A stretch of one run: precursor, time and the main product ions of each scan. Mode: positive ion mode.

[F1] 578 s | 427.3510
  137.0954 = 77
  149.0961 = 129
  163.1112 = 92
  165.0909 = 999
  166.0931 = 112
  175.1120 = 43
  177.0915 = 174
  187.1126 = 42
  189.0915 = 48
  191.1064 = 185
  203.1069 = 110
  203.1436 = 37
  205.1221 = 201
  219.1383 = 73

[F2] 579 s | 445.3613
  149.0962 = 189
  163.1124 = 75
  165.0911 = 999
  166.0931 = 101
  175.1123 = 60
  177.0898 = 153
  189.0926 = 55
  191.1069 = 217
  203.1072 = 136
  205.1217 = 251
  206.1265 = 48
  217.1220 = 52
  219.1394 = 74
  231.1390 = 81

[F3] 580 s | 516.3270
  109.0993 = 19
  132.0417 = 66
  134.0595 = 289
  144.0542 = 47
  160.0385 = 361
  161.0439 = 46
  178.0499 = 999
  179.0518 = 112
  180.0598 = 33
  196.0598 = 160
  197.0630 = 27
  238.0710 = 400
  239.0750 = 42
  374.2762 = 19

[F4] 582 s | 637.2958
  147.1146 = 76
  177.0534 = 52
  239.0487 = 66
  295.1131 = 42
  337.0261 = 427
  338.0285 = 50
  393.0875 = 439
  394.0883 = 88
  469.1184 = 134
  525.1813 = 410
  526.1848 = 97
  581.2449 = 999
  582.2485 = 279
  583.2549 = 57

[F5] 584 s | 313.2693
  81.0698 = 398
  91.0530 = 317
  95.0850 = 999
  105.0682 = 258
  107.0847 = 421
  109.1005 = 418
  119.0853 = 340
  123.1157 = 542
  133.1022 = 402
  141.1266 = 677
  147.1187 = 402
  161.1337 = 305
  245.2244 = 255
  253.2509 = 412

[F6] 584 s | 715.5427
  145.0300 = 11
  177.0535 = 11
  178.0554 = 11
  335.1785 = 27
  335.2561 = 999
  336.2595 = 220
  337.2628 = 24
  399.2213 = 13
  401.2071 = 13
  403.2829 = 235
  404.2877 = 67

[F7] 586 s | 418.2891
  108.0434 = 183
  136.0390 = 999
  152.0345 = 416
  154.0482 = 208
  180.0277 = 139
  218.0813 = 135
  222.0780 = 141
  232.0965 = 144
  246.1126 = 175
  247.2457 = 105
  250.1056 = 120
  260.1257 = 109
  278.1361 = 110
  400.2863 = 107

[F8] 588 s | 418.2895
  108.0432 = 118
  136.0387 = 999
  152.0341 = 397
  154.0491 = 179
  180.0295 = 87
  204.0658 = 112
  218.0833 = 123
  232.0964 = 86
  236.0907 = 88
  246.1132 = 93
  250.1089 = 96
  260.1282 = 79
  400.2842 = 102
  418.2952 = 215

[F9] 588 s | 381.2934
  95.0481 = 445
  95.0828 = 95
  96.0482 = 50
  107.0494 = 74
  113.0587 = 999
  114.0635 = 53
  119.0873 = 89
  121.0979 = 49
  123.0804 = 68
  131.0867 = 78
  135.1189 = 72
  303.2706 = 65
  321.2795 = 151
  381.2949 = 424

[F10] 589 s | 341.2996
  81.0682 = 183
  93.0684 = 176
  95.0846 = 999
  96.0887 = 122
  97.0836 = 41
  97.1008 = 77
  105.0356 = 35
  105.0695 = 74
  109.1001 = 678
  110.1029 = 70
  123.1167 = 124
  137.1317 = 80
  151.1567 = 35
  179.1736 = 50

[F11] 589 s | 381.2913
  91.0436 = 51
  95.0473 = 471
  95.0830 = 75
  98.9719 = 61
  105.0692 = 82
  113.0589 = 999
  133.1000 = 52
  145.1001 = 92
  149.1317 = 53
  155.0149 = 53
  173.1288 = 57
  221.1926 = 115
  303.2684 = 85
  321.2812 = 89

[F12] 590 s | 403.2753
  95.0456 = 164
  96.0493 = 137
  113.0598 = 999
  118.9670 = 178
  120.0798 = 114
  125.0206 = 373
  136.1210 = 111
  137.0608 = 341
  148.9642 = 152
  285.2610 = 127
  330.9952 = 105
  343.2663 = 114
  348.9821 = 103
  397.9570 = 110

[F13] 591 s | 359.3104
  79.0501 = 46
  81.0679 = 147
  93.0706 = 123
  95.0842 = 999
  96.0875 = 125
  97.1005 = 77
  98.1018 = 29
  109.1001 = 650
  110.1008 = 41
  111.1164 = 50
  123.1159 = 229
  137.1310 = 49
  149.1279 = 25
  281.2894 = 30

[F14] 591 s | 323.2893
  81.0674 = 109
  91.0514 = 72
  93.0685 = 88
  95.0493 = 349
  95.0807 = 150
  109.1012 = 310
  111.1185 = 61
  113.0584 = 999
  123.1176 = 95
  131.0856 = 90
  133.1048 = 63
  135.0784 = 58
  139.1087 = 54
  181.1242 = 65

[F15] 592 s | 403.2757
  95.0479 = 51
  109.0630 = 60
  113.0587 = 215
  119.9561 = 29
  125.0200 = 44
  137.0589 = 999
  138.0627 = 122
  149.0922 = 49
  151.0740 = 35
  163.0742 = 120
  177.0912 = 391
  178.0950 = 63
  191.1080 = 168
  192.1115 = 41

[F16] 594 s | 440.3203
  158.0329 = 249
  159.0381 = 28
  160.0497 = 17
  161.0544 = 6
  176.0449 = 14
  178.0944 = 7
  191.0010 = 6
  199.0726 = 31
  209.0825 = 8
  305.2819 = 141
  306.2839 = 21
  351.1791 = 8
  422.3119 = 8
  440.3268 = 999

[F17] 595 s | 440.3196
  158.0334 = 228
  159.0383 = 19
  160.0498 = 36
  165.0897 = 8
  176.0469 = 19
  199.0717 = 22
  200.0780 = 10
  303.2713 = 11
  305.2826 = 155
  306.2853 = 34
  422.3213 = 13
  425.3033 = 6
  438.2000 = 7
  440.3262 = 999

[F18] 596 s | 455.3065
  85.0264 = 39
  123.0400 = 19
  164.0868 = 17
  165.0906 = 61
  173.0210 = 999
  174.0260 = 93
  175.0373 = 29
  181.0815 = 14
  191.0289 = 30
  205.1190 = 17
  305.2844 = 17
  397.3347 = 19
  437.3030 = 46
  455.3108 = 153

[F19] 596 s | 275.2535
  109.0637 = 105
  123.0802 = 43
  137.0585 = 999
  138.0620 = 108
  148.1092 = 54
  151.1532 = 40
  187.1115 = 40
  272.0302 = 39

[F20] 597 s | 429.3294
  109.0991 = 141
  121.1043 = 81
  135.1171 = 79
  147.1179 = 111
  149.0959 = 110
  151.0772 = 214
  165.0904 = 999
  166.0952 = 145
  167.0710 = 167
  177.0865 = 88
  181.0851 = 99
  189.1603 = 113
  191.1035 = 112
  209.0785 = 137

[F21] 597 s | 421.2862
  136.0382 = 999
  137.0580 = 534
  138.0647 = 383
  152.0332 = 195
  154.0485 = 226
  177.0920 = 660
  178.0938 = 290
  218.0812 = 176
  222.0736 = 146
  331.2165 = 230
  400.3339 = 222
  401.3346 = 209
  418.3003 = 134
  421.2907 = 474

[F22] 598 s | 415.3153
  136.0388 = 999
  137.0613 = 147
  152.0342 = 564
  154.0496 = 257
  177.0931 = 206
  187.1223 = 219
  204.0650 = 185
  232.0956 = 152
  236.0917 = 131
  253.1996 = 172
  271.2068 = 169
  400.2884 = 178
  400.3321 = 155
  413.3174 = 434

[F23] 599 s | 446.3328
  123.0784 = 36
  137.0975 = 40
  149.0954 = 48
  150.0675 = 104
  151.0748 = 999
  152.0799 = 109
  165.0908 = 278
  177.0926 = 107
  189.0893 = 75
  191.1067 = 305
  192.1098 = 41
  205.1218 = 103
  400.3322 = 63
  428.3351 = 48

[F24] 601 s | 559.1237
  223.0639 = 528
  224.0627 = 373
  225.0604 = 999
  226.0472 = 323
  227.0433 = 581
  285.0149 = 496
  287.0087 = 618
  299.0685 = 500
  300.0633 = 358
  301.0632 = 675
  302.0616 = 233
  356.0702 = 286
  357.0734 = 441
  358.0712 = 267

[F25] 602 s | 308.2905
  81.0689 = 204
  95.0482 = 256
  95.0844 = 262
  98.0592 = 596
  109.0642 = 327
  109.0998 = 574
  135.0658 = 338
  147.1133 = 206
  151.0013 = 195
  220.8859 = 212
  224.1946 = 245
  252.2342 = 999
  253.2310 = 247
  258.8575 = 234

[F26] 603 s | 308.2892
  81.0675 = 355
  93.0643 = 406
  95.0846 = 384
  98.0597 = 413
  107.0850 = 347
  109.0639 = 350
  123.1144 = 340
  126.0910 = 459
  151.1105 = 296
  154.1254 = 530
  184.2033 = 323
  217.1997 = 352
  235.2015 = 369
  252.2326 = 999

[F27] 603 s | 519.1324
  149.0450 = 113
  167.0549 = 449
  168.0572 = 74
  225.0430 = 177
  239.0954 = 125
  281.0518 = 146
  283.0278 = 120
  299.0622 = 999
  300.0635 = 273
  301.0573 = 108
  344.9766 = 245
  345.9831 = 107
  346.9790 = 75
  359.0314 = 115

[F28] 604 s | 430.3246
  103.0518 = 40
  104.0592 = 19
  119.0740 = 29
  120.0799 = 999
  121.0848 = 74
  131.0468 = 30
  135.1180 = 39
  149.0606 = 43
  149.0954 = 103
  151.0766 = 31
  161.1311 = 23
  166.0854 = 252
  173.1289 = 23
  218.1281 = 22

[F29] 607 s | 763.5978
  125.0209 = 19
  250.1745 = 38
  309.2558 = 16
  337.2539 = 19
  355.2614 = 46
  357.2789 = 27
  373.2755 = 20
  379.2820 = 999
  380.2853 = 231
  381.2895 = 33
  404.2877 = 16
  407.3135 = 476
  408.3163 = 104
  409.3181 = 17

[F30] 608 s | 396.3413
  81.0716 = 49
  86.0958 = 944
  95.0847 = 64
  109.0980 = 81
  121.1015 = 226
  123.1137 = 50
  132.1010 = 999
  133.1053 = 86
  135.1138 = 87
  137.1269 = 50
  149.1274 = 58
  163.1491 = 57
  173.0132 = 71
  185.0087 = 50

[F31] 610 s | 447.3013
  107.0876 = 48
  135.1119 = 43
  136.0384 = 71
  139.0757 = 40
  149.0959 = 999
  149.1352 = 52
  150.1004 = 120
  151.0779 = 41
  154.0538 = 53
  165.0890 = 131
  205.1177 = 56
  278.1315 = 48
  387.2840 = 77
  447.3074 = 877

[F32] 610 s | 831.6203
  387.2890 = 36
  407.3137 = 202
  408.3157 = 52
  443.2791 = 20
  444.2837 = 23
  447.3083 = 999
  448.3116 = 249
  449.3131 = 34

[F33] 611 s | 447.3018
  95.0845 = 53
  109.1004 = 30
  123.1133 = 28
  135.1134 = 36
  149.0954 = 574
  149.1313 = 36
  150.0996 = 63
  163.1095 = 24
  165.0903 = 105
  167.0682 = 29
  189.1285 = 42
  387.2852 = 76
  388.2868 = 33
  447.3071 = 999

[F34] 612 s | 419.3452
  136.0502 = 112
  137.0587 = 999
  138.0647 = 193
  149.0934 = 49
  150.0662 = 53
  163.0751 = 166
  177.0905 = 917
  178.0945 = 93
  191.1057 = 279
  192.1097 = 42
  255.2103 = 78
  273.2213 = 51
  400.3333 = 81
  419.3481 = 40

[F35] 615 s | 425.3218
  93.0690 = 311
  95.0839 = 999
  107.0844 = 597
  119.0853 = 480
  121.0987 = 636
  133.1010 = 569
  135.1161 = 649
  147.1157 = 351
  149.1304 = 381
  161.1330 = 543
  163.1484 = 296
  175.1477 = 505
  189.1614 = 344
  287.2742 = 315

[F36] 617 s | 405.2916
  93.0692 = 72
  95.0823 = 96
  110.0608 = 93
  133.1024 = 113
  136.0374 = 359
  139.0591 = 70
  161.1267 = 78
  189.1605 = 83
  239.0342 = 81
  321.2065 = 64
  339.2159 = 249
  357.2372 = 75
  403.2772 = 98
  405.2968 = 999

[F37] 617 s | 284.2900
  88.0736 = 52
  91.0545 = 53
  93.0706 = 59
  95.0852 = 214
  97.0626 = 72
  102.0919 = 118
  107.0855 = 146
  109.1000 = 89
  111.0811 = 46
  121.0997 = 160
  135.1181 = 135
  149.1327 = 108
  153.1264 = 40
  284.2941 = 999

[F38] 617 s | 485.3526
  107.0865 = 53
  201.0047 = 50
  202.0612 = 64
  203.0665 = 62
  221.0144 = 41
  228.2384 = 51
  255.2328 = 51
  265.1729 = 50
  309.1303 = 40
  467.3465 = 50
  482.2986 = 45
  482.3687 = 149
  482.4276 = 108
  483.3425 = 999

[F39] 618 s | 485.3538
  135.1168 = 36
  137.1333 = 40
  181.0869 = 50
  187.0710 = 51
  203.0706 = 35
  211.0918 = 36
  230.8894 = 35
  246.8851 = 42
  283.2660 = 55
  309.1657 = 41
  339.2269 = 53
  482.3617 = 120
  482.4108 = 51
  483.3426 = 999

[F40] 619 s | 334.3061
  91.0536 = 77
  93.0648 = 45
  95.0852 = 71
  98.0575 = 116
  107.0859 = 50
  109.0617 = 47
  110.0581 = 50
  123.0808 = 58
  151.1116 = 120
  166.1191 = 53
  168.1392 = 53
  177.1658 = 54
  179.1292 = 53
  334.3089 = 999

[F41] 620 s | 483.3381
  85.0291 = 130
  97.0661 = 80
  109.1009 = 122
  159.1140 = 72
  164.0685 = 72
  195.0136 = 80
  203.0684 = 93
  211.8706 = 75
  223.0932 = 72
  227.1068 = 92
  228.2304 = 181
  339.2056 = 77
  481.3630 = 999

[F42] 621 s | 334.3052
  93.0693 = 49
  95.0475 = 34
  95.0841 = 113
  98.0595 = 57
  107.0853 = 53
  109.1012 = 57
  110.0584 = 54
  121.1002 = 57
  123.1161 = 36
  151.1116 = 36
  154.1218 = 65
  166.1209 = 72
  278.2461 = 43
  334.3094 = 999

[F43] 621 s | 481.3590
  107.0872 = 25
  142.9623 = 28
  165.0951 = 29
  173.0323 = 22
  177.0869 = 27
  179.0592 = 25
  207.0999 = 20
  225.0791 = 20
  311.2935 = 21
  357.2362 = 24
  373.0247 = 25
  418.3306 = 21
  479.3465 = 54
  481.3652 = 999

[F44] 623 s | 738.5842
  306.2816 = 150
  353.1557 = 80
  355.1481 = 41
  355.1940 = 52
  356.2879 = 73
  357.1432 = 65
  357.1651 = 60
  405.2984 = 999
  406.2640 = 39
  406.3036 = 270
  407.3007 = 76
  735.5443 = 57
  736.4595 = 41
  736.5312 = 39

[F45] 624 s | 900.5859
  309.2610 = 455
  310.2591 = 137
  337.2504 = 295
  355.2636 = 812
  356.2669 = 155
  357.2777 = 239
  492.3044 = 207
  508.3055 = 999
  509.3056 = 308
  711.5375 = 206
  712.5341 = 153
  864.5797 = 594
  865.5798 = 382
  866.5814 = 176

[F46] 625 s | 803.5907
  125.0193 = 11
  280.2647 = 12
  285.2426 = 16
  361.2691 = 36
  362.2787 = 12
  405.2971 = 770
  406.3003 = 188
  407.3022 = 24
  421.2921 = 999
  422.2951 = 272
  423.2994 = 46

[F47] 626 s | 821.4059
  305.2857 = 96
  339.2700 = 75
  357.2752 = 82
  378.2024 = 76
  395.2900 = 188
  405.3022 = 160
  406.2978 = 79
  413.3084 = 106
  421.2924 = 999
  422.2948 = 240
  423.2944 = 85
  437.1926 = 750
  438.1969 = 152
  439.3160 = 70

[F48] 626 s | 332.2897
  81.0686 = 60
  91.0522 = 76
  96.0872 = 45
  98.0600 = 163
  107.0834 = 71
  110.0961 = 62
  124.0752 = 111
  133.0952 = 63
  152.1049 = 80
  166.1214 = 98
  180.1415 = 46
  203.1057 = 87
  210.2212 = 64
  332.2946 = 999

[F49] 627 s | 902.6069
  136.0379 = 36
  236.0910 = 38
  321.2573 = 40
  339.2714 = 162
  357.2765 = 170
  405.2999 = 42
  490.2995 = 42
  492.3103 = 999
  493.3138 = 387
  494.3144 = 47
  848.5709 = 32
  864.5647 = 36
  866.5885 = 38
  884.6107 = 35

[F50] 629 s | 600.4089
  147.0798 = 92
  157.1008 = 88
  163.1124 = 86
  165.0905 = 535
  181.1221 = 99
  183.1160 = 127
  185.1311 = 103
  203.1432 = 284
  221.1533 = 999
  222.1564 = 145
  247.1687 = 164
  287.2005 = 123
  299.1980 = 93
  340.2389 = 138

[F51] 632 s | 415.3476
  107.0833 = 36
  123.0803 = 71
  151.0746 = 999
  152.0770 = 152
  159.1185 = 59
  161.1324 = 186
  165.0909 = 43
  176.0820 = 33
  177.0906 = 100
  191.1062 = 353
  192.1094 = 61
  205.1218 = 81
  255.2109 = 166
  273.2188 = 187

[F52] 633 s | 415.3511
  111.0418 = 17
  123.0789 = 57
  151.0745 = 999
  152.0778 = 100
  161.1321 = 50
  163.1120 = 17
  165.0888 = 23
  173.0955 = 15
  177.0900 = 92
  191.1059 = 304
  192.1090 = 42
  205.1220 = 73
  255.2092 = 26
  273.2211 = 48

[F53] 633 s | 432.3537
  150.0658 = 220
  151.0739 = 999
  152.0783 = 147
  163.0744 = 17
  164.0816 = 49
  175.0746 = 51
  177.0920 = 37
  189.0887 = 52
  191.1055 = 280
  192.1115 = 48
  203.1067 = 22
  205.1209 = 47
  414.3487 = 589
  415.3525 = 154

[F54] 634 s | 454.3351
  151.0686 = 24
  152.0791 = 31
  172.0474 = 195
  173.0503 = 41
  190.0577 = 24
  200.2028 = 34
  213.0900 = 41
  224.0945 = 42
  251.1274 = 24
  283.2604 = 45
  305.2413 = 25
  305.2800 = 170
  306.2789 = 32
  454.3403 = 999

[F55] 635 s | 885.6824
  305.2802 = 16
  453.3349 = 12
  454.3419 = 999
  455.3458 = 330
  456.3490 = 46
  602.3938 = 13
  885.6939 = 97

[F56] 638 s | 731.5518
  135.1156 = 152
  163.1509 = 67
  165.0908 = 82
  184.0732 = 152
  195.1387 = 91
  203.1809 = 104
  216.1864 = 66
  229.1938 = 101
  357.2772 = 999
  358.2809 = 277
  359.2900 = 73
  407.3074 = 83
  433.2677 = 67
  729.4205 = 79

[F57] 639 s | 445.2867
  105.0681 = 38
  107.0822 = 35
  147.1127 = 51
  165.0577 = 39
  165.0906 = 475
  166.0915 = 53
  175.1104 = 36
  205.1231 = 47
  231.1405 = 43
  295.1513 = 36
  385.2728 = 186
  386.2704 = 35
  443.3738 = 39
  445.2931 = 999

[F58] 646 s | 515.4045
  109.1004 = 58
  137.0919 = 80
  138.0996 = 56
  165.0909 = 999
  166.0941 = 168
  177.0919 = 47
  189.0878 = 40
  215.1764 = 41
  256.2610 = 73
  257.2687 = 44
  283.2610 = 88
  284.2618 = 43
  403.2001 = 57
  512.5013 = 71

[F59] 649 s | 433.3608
  95.0847 = 32
  123.0780 = 27
  150.0648 = 88
  151.0740 = 999
  152.0788 = 182
  163.0760 = 26
  177.0889 = 95
  191.1054 = 248
  192.1127 = 59
  203.1098 = 29
  205.1222 = 43
  216.1371 = 31
  414.3508 = 52
  415.3568 = 39

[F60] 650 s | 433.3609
  123.0789 = 38
  150.0668 = 37
  151.0744 = 999
  152.0782 = 113
  153.0814 = 10
  165.0891 = 11
  177.0903 = 49
  191.1061 = 180
  192.1062 = 20
  205.1224 = 37
  414.3506 = 13
  415.3557 = 10

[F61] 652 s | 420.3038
  108.0439 = 128
  110.0576 = 91
  136.0382 = 999
  137.0400 = 29
  138.0523 = 32
  151.0753 = 30
  154.0514 = 168
  206.0775 = 43
  220.0894 = 39
  234.1118 = 55
  304.1941 = 29
  376.3283 = 47
  402.2960 = 145
  403.3145 = 46

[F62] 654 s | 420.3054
  95.0813 = 24
  108.0429 = 141
  110.0585 = 59
  136.0382 = 999
  137.0413 = 58
  138.0546 = 53
  154.0489 = 103
  164.0334 = 29
  234.1128 = 27
  248.1277 = 22
  376.3214 = 64
  402.2996 = 152
  403.3043 = 41
  420.3104 = 569

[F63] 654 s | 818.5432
  184.0742 = 168
  262.2465 = 209
  280.2606 = 232
  299.2573 = 999
  300.2612 = 289
  360.2313 = 270
  361.2290 = 84
  404.3115 = 128
  420.3087 = 164
  422.3287 = 378
  423.3257 = 136
  640.4725 = 141
  658.4794 = 196
  659.4825 = 102

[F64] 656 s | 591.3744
  142.9364 = 462
  204.0471 = 442
  206.0633 = 999
  207.0688 = 179
  218.0633 = 101
  307.0729 = 634
  308.0750 = 102
  321.0928 = 91
  470.3443 = 628
  471.3477 = 299
  472.3334 = 113
  573.3762 = 93
  574.3716 = 91
  589.4448 = 115

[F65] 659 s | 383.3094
  95.0464 = 453
  95.0852 = 109
  113.0317 = 63
  113.0583 = 999
  121.1015 = 66
  135.9704 = 52
  147.1166 = 76
  175.1501 = 69
  181.0856 = 53
  188.1574 = 53
  305.2827 = 486
  306.2856 = 67
  323.2954 = 158

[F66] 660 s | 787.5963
  163.0746 = 54
  184.0727 = 813
  262.2505 = 131
  280.2656 = 92
  313.2725 = 373
  357.2811 = 51
  405.2979 = 999
  406.3057 = 246
  423.3013 = 67
  466.2816 = 111
  524.4997 = 137
  525.5143 = 98
  672.5032 = 124
  673.4945 = 54

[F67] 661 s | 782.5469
  109.1021 = 57
  126.0208 = 99
  184.0719 = 344
  208.0623 = 85
  215.1817 = 64
  229.1560 = 82
  321.2570 = 54
  339.2640 = 160
  340.2754 = 85
  383.1669 = 81
  464.2812 = 999
  465.2872 = 234
  524.4990 = 120
  525.5070 = 77

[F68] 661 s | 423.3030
  108.0430 = 77
  111.0636 = 69
  121.0991 = 122
  123.1148 = 85
  133.0973 = 69
  136.0405 = 209
  137.0365 = 90
  151.0137 = 59
  163.1436 = 62
  363.2824 = 101
  407.3459 = 57
  420.3137 = 69
  421.3068 = 119
  423.3084 = 999

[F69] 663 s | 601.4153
  145.0996 = 127
  151.0755 = 118
  159.1149 = 128
  165.0912 = 618
  185.1308 = 159
  193.1254 = 178
  203.1433 = 222
  221.1519 = 999
  222.1562 = 174
  274.1834 = 128
  299.2009 = 185
  313.2176 = 130
  340.2400 = 128
  352.2346 = 196

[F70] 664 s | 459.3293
  109.0999 = 39
  121.0971 = 33
  144.0521 = 40
  144.0791 = 121
  165.0872 = 51
  222.0730 = 42
  223.0868 = 123
  224.0925 = 999
  225.0962 = 140
  237.1012 = 203
  291.0788 = 59
  331.1982 = 35
  431.3427 = 42
  459.3359 = 741

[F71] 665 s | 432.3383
  103.0508 = 68
  120.0797 = 999
  121.0820 = 98
  150.0639 = 80
  151.0736 = 301
  161.0129 = 61
  165.0890 = 62
  166.0867 = 469
  175.1427 = 46
  177.1298 = 47
  205.1482 = 46

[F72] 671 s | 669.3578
  286.0241 = 213
  288.0235 = 37
  306.2804 = 999
  307.2820 = 183
  318.0525 = 153
  320.0495 = 95
  346.0835 = 56
  348.0783 = 51
  364.0931 = 92
  365.1009 = 29
  496.4774 = 61
  622.0315 = 41
  623.0338 = 32
  669.3584 = 98

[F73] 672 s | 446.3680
  149.0941 = 86
  163.1132 = 50
  164.0823 = 261
  165.0900 = 999
  166.0930 = 115
  177.0919 = 114
  191.1066 = 82
  203.1068 = 80
  203.1465 = 39
  205.1222 = 244
  219.1392 = 46
  231.1350 = 40
  428.3623 = 231
  429.3649 = 90

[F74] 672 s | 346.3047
  94.0689 = 51
  112.0743 = 127
  121.0882 = 74
  123.1000 = 66
  131.0832 = 70
  135.1201 = 65
  138.0883 = 56
  159.1156 = 75
  177.0943 = 53
  179.1363 = 56
  180.1408 = 86
  346.3080 = 999

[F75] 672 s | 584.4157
  109.1003 = 324
  119.0856 = 255
  121.0977 = 197
  133.0997 = 302
  145.1016 = 378
  157.0997 = 229
  165.0899 = 281
  173.1319 = 179
  197.1300 = 256
  221.1540 = 268
  299.1394 = 999
  300.1402 = 213
  301.1523 = 308
  558.0125 = 352

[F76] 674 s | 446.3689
  137.0955 = 40
  149.0945 = 50
  163.1122 = 48
  164.0827 = 294
  165.0898 = 999
  166.0940 = 130
  177.0901 = 76
  189.0895 = 28
  191.1067 = 51
  203.1056 = 53
  205.1218 = 195
  231.1369 = 32
  428.3632 = 380
  429.3683 = 120

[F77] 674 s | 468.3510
  123.0409 = 28
  165.0950 = 39
  184.1667 = 19
  186.0656 = 229
  187.0682 = 23
  204.0725 = 19
  305.2804 = 187
  306.2821 = 32
  336.0790 = 22
  468.3578 = 999

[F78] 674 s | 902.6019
  215.1780 = 26
  321.2579 = 50
  339.2676 = 151
  340.2705 = 30
  357.2764 = 83
  358.2809 = 27
  492.3106 = 999
  493.3144 = 331
  494.3164 = 56
  510.3192 = 45
  848.5743 = 31
  849.5804 = 27
  866.5950 = 36
  884.6039 = 24

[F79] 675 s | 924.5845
  86.0947 = 11
  275.2173 = 12
  281.2430 = 11
  468.3687 = 24
  493.2967 = 12
  494.2976 = 11
  532.3110 = 57
  533.2981 = 25
  922.0147 = 85
  922.9821 = 16
  924.5941 = 999

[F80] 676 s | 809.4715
  180.1008 = 999
  184.0723 = 970
  285.1220 = 127
  297.1203 = 89
  303.1688 = 664
  304.1743 = 92
  461.1970 = 113
  462.1969 = 145
  489.3073 = 123
  501.3196 = 68
  550.5178 = 62
  586.2738 = 190
  666.3883 = 169
  791.4877 = 147

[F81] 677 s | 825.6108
  180.1026 = 28
  253.1998 = 28
  255.2104 = 23
  261.1896 = 22
  287.2035 = 33
  339.2642 = 25
  340.2701 = 25
  357.2780 = 156
  358.2798 = 60
  379.3025 = 38
  397.3099 = 999
  398.3145 = 337
  415.3211 = 31
  753.5894 = 24

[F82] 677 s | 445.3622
  137.0940 = 51
  149.0984 = 43
  164.0837 = 152
  165.0900 = 999
  166.0936 = 101
  177.0906 = 62
  189.0894 = 43
  191.1044 = 100
  203.1052 = 101
  205.1219 = 212
  219.1380 = 47
  231.1372 = 66
  428.3640 = 225
  429.3682 = 51

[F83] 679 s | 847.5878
  152.1216 = 553
  165.0885 = 528
  241.1583 = 484
  299.2298 = 735
  357.2780 = 490
  436.3003 = 503
  455.3129 = 999
  456.3190 = 547
  845.6200 = 522

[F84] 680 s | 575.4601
  95.0838 = 258
  107.0838 = 269
  111.0778 = 175
  121.0993 = 262
  133.1003 = 227
  135.1179 = 233
  147.1169 = 360
  149.1330 = 164
  165.1253 = 288
  249.2171 = 218
  259.2051 = 171
  263.2360 = 334
  277.2166 = 999
  295.2259 = 469

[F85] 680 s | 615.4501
  138.0543 = 28
  147.1130 = 24
  159.1148 = 22
  195.1371 = 25
  197.0681 = 21
  303.8781 = 22
  317.2130 = 25
  335.2188 = 270
  336.2119 = 46
  339.2479 = 36
  342.2779 = 22
  559.4792 = 21
  613.4366 = 49
  615.4572 = 999

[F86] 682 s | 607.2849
  123.0395 = 30
  164.1546 = 34
  181.0818 = 31
  193.1613 = 33
  205.1061 = 32
  334.2410 = 46
  447.2300 = 39
  460.2238 = 50
  461.2370 = 110
  547.2702 = 297
  548.2733 = 102
  579.2968 = 33
  605.3820 = 31
  607.2911 = 999

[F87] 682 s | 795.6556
  184.0735 = 79
  238.2546 = 46
  299.2562 = 79
  362.3053 = 62
  385.3075 = 60
  407.3156 = 39
  409.3296 = 999
  410.3300 = 270
  538.5228 = 176
  539.5173 = 65
  634.4752 = 68
  792.5670 = 48
  793.5477 = 67
  793.6119 = 46

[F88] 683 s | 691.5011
  123.0416 = 24
  219.1269 = 32
  269.1362 = 28
  353.2313 = 168
  355.2580 = 59
  359.2451 = 36
  395.2562 = 88
  409.2557 = 296
  410.2576 = 83
  688.5009 = 28
  689.3748 = 29
  689.4390 = 55
  689.4915 = 110
  691.5088 = 999

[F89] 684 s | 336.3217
  95.0823 = 44
  98.0596 = 299
  107.0812 = 53
  109.1010 = 57
  140.1078 = 193
  143.1204 = 42
  154.1214 = 63
  168.1361 = 73
  182.1559 = 72
  196.1648 = 85
  212.2384 = 54
  252.2332 = 60
  280.2606 = 71
  336.3248 = 999

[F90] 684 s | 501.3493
  125.1148 = 51
  137.0600 = 79
  161.0564 = 63
  207.1436 = 81
  232.1268 = 48
  237.1075 = 58
  255.2069 = 60
  419.3494 = 61
  461.3736 = 63
  483.3434 = 481
  484.3422 = 336
  485.3542 = 61
  499.3461 = 61
  501.3547 = 999

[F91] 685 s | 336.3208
  81.0675 = 23
  95.0848 = 34
  98.0573 = 98
  109.0988 = 51
  112.0756 = 34
  126.0899 = 26
  140.1096 = 36
  154.1168 = 26
  168.1365 = 47
  182.1515 = 20
  210.1831 = 27
  280.2613 = 135
  281.2664 = 26
  336.3249 = 999

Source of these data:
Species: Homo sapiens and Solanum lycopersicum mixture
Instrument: maXis
Study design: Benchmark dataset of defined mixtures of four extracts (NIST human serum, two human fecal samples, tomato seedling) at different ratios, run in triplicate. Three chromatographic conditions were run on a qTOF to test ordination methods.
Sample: material: mixture of human serum (NIST SRM 1950), human fecal extracts and tomato seedling extract; serum percent: 0; extract: 70/30 methanol/water, SPE Oasis HLB
Data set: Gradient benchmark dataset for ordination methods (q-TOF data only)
